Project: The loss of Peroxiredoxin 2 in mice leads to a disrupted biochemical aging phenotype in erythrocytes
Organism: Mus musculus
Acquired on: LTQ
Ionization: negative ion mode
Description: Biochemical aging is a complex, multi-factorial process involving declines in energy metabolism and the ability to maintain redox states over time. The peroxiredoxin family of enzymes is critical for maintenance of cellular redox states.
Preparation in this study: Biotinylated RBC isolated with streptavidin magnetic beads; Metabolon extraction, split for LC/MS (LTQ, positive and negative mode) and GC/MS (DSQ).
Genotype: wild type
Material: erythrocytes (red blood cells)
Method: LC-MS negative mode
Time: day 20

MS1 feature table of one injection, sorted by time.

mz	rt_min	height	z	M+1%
845.0	0.70	9.0e3	-	-
740.1	0.70	8.7e3	-	-
274.9	0.70	7.4e3	-	-
867.3	0.70	6.0e3	-	-
700.5	0.71	1.3e4	-	-
746.9	0.71	1.3e4	-	-
226.0	0.71	1.2e4	-	-
712.3	0.71	1.2e4	-	-
416.0	0.71	1.2e4	-	-
763.6	0.71	1.1e4	-	-
247.9	0.71	1.1e4	-	-
680.8	0.71	1.1e4	-	-
793.4	0.71	1.1e4	-	-
713.4	0.71	1.1e4	-	-
168.2	0.71	1.0e4	-	-
719.0	0.71	1.0e4	-	-
533.2	0.71	9.3e3	-	-
795.3	0.71	8.4e3	-	-
381.9	0.71	8.4e3	-	-
758.2	0.71	8.2e3	-	-
935.8	0.71	8.0e3	-	-
722.5	0.71	1.3e4	1	69
684.6	0.71	1.3e4	-	-
417.0	0.71	1.3e4	-	-
601.0	0.71	1.3e4	-	-
647.2	0.71	1.2e4	-	-
674.5	0.71	1.2e4	-	-
108.1	0.71	1.2e4	-	-
859.9	0.71	1.2e4	-	-
603.0	0.71	1.2e4	-	-
832.7	0.71	1.2e4	-	-
262.9	0.71	1.1e4	-	-
840.4	0.71	1.1e4	-	-
908.9	0.71	1.1e4	-	-
842.6	0.71	1.1e4	-	-
816.7	0.71	1.1e4	-	-
435.0	0.71	1.1e4	-	-
745.7	0.71	1.0e4	-	-
821.4	0.71	1.0e4	-	-
345.6	0.71	1.0e4	-	-
